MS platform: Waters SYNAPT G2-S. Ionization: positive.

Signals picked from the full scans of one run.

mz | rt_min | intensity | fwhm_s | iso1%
154.991 | 13.60 | 2.6e2 | 24 | -
141.959 | 13.66 | 2.4e3 | 36 | -
102.014 | 13.66 | 1.6e3 | 47 | -
116.976 | 13.66 | 1.5e3 | 47 | -
793.032 | 13.66 | 9.0e2 | 24 | -
160.964 | 13.66 | 6.7e2 | 31 | -
104.010 | 13.66 | 5.2e2 | 31 | -
158.003 | 13.66 | 4.1e2 | 23 | -
115.979 | 13.72 | 4.4e2 | 23 | -
201.927 | 13.72 | 2.7e2 | 31 | -
138.964 | 13.80 | 1.1e3 | 59 | -
111.969 | 13.80 | 1.1e3 | 43 | -
131.951 | 13.80 | 1.1e3 | 60 | -
239.957 | 13.80 | 6.2e2 | 52 | -
297.874 | 13.80 | 5.3e2 | 31 | -
279.095 | 13.80 | 5.2e2 | 47 | -
192.922 | 13.80 | 4.8e2 | 36 | -
243.900 | 13.80 | 3.9e2 | 28 | -
310.938 | 13.80 | 3.7e2 | 47 | -
414.270 | 13.80 | 3.3e2 | 39 | -
280.983 | 13.80 | 2.7e2 | 51 | -
130.967 | 13.85 | 3.2e3 | 52 | -
114.972 | 13.85 | 1.6e3 | 47 | -
172.978 | 13.85 | 1.1e3 | 52 | -
188.938 | 13.85 | 8.6e2 | 44 | -
210.940 | 13.85 | 7.0e2 | 44 | -
219.898 | 13.85 | 6.7e2 | 43 | -
135.993 | 13.85 | 6.5e2 | 31 | -
258.887 | 13.85 | 5.3e2 | 31 | -
217.860 | 13.85 | 4.4e2 | 28 | -
213.889 | 13.85 | 3.9e2 | 52 | -
295.837 | 13.85 | 3.5e2 | 39 | -
227.938 | 13.85 | 2.8e2 | 51 | -
288.864 | 13.85 | 1.9e2 | 39 | -
222.959 | 13.93 | 8.9e2 | 55 | -
251.907 | 13.93 | 5.5e2 | 16 | -
262.858 | 13.93 | 5.4e2 | 63 | -
275.888 | 13.93 | 5.2e2 | 52 | -
234.864 | 13.93 | 5.2e2 | 47 | -
303.884 | 13.93 | 3.3e2 | 49 | -
284.850 | 13.93 | 2.6e2 | 44 | -
280.867 | 13.93 | 2.6e2 | 55 | -
207.881 | 13.93 | 2.0e2 | 36 | -
307.860 | 13.99 | 1.1e3 | 51 | -
385.840 | 13.99 | 7.3e2 | 55 | -
411.755 | 13.99 | 5.7e2 | 36 | -
192.937 | 13.99 | 5.5e2 | 47 | -
240.392 | 13.99 | 2.4e2 | 28 | -
235.898 | 13.99 | 2.3e2 | 36 | -
369.836 | 13.99 | 2.0e2 | 28 | -
124.976 | 13.99 | 2.0e2 | 24 | -
196.912 | 14.07 | 8.6e2 | 59 | -
367.827 | 14.07 | 6.5e2 | 39 | -
276.884 | 14.07 | 5.0e2 | 20 | -
185.928 | 14.07 | 4.3e2 | 39 | -
285.882 | 14.07 | 3.0e2 | 28 | -
228.892 | 14.07 | 2.6e2 | 39 | -
257.883 | 14.07 | 2.4e2 | 32 | -
247.892 | 14.12 | 1.2e3 | 39 | -
257.970 | 14.12 | 3.9e2 | 28 | -
197.905 | 14.12 | 3.6e2 | 36 | -
112.980 | 14.12 | 3.4e2 | 39 | -
386.837 | 14.12 | 3.0e2 | 40 | -
337.860 | 14.12 | 2.6e2 | 59 | -
402.807 | 14.12 | 2.1e2 | 40 | -
408.788 | 14.12 | 1.9e2 | 31 | -
206.952 | 14.12 | 1.8e2 | 32 | -
348.887 | 14.18 | 4.9e2 | 39 | -
218.868 | 14.18 | 3.8e2 | 36 | -
127.976 | 14.18 | 3.2e2 | 36 | -
284.901 | 14.18 | 2.3e2 | 31 | -
234.944 | 14.26 | 3.2e2 | 78 | -
267.875 | 14.26 | 2.7e2 | 47 | -
269.973 | 14.26 | 2.4e2 | 28 | -
211.930 | 14.26 | 2.4e2 | 20 | -
453.785 | 14.26 | 1.8e2 | 39 | -
271.910 | 14.31 | 2.9e2 | 31 | -
295.875 | 14.31 | 2.9e2 | 31 | -
326.867 | 14.31 | 2.4e2 | 47 | -
270.887 | 14.31 | 2.1e2 | 36 | -
174.126 | 14.31 | 1.2e2 | 20 | -
445.805 | 14.39 | 3.7e2 | 40 | -
152.924 | 14.39 | 2.9e2 | 47 | -
253.904 | 14.39 | 2.0e2 | 28 | -
287.918 | 14.45 | 1.1e3 | 71 | -
399.800 | 14.53 | 2.5e2 | 32 | -
131.968 | 14.53 | 2.2e2 | 51 | -
310.934 | 14.58 | 3.4e2 | 28 | -
101.965 | 14.64 | 1.8e2 | 15 | -
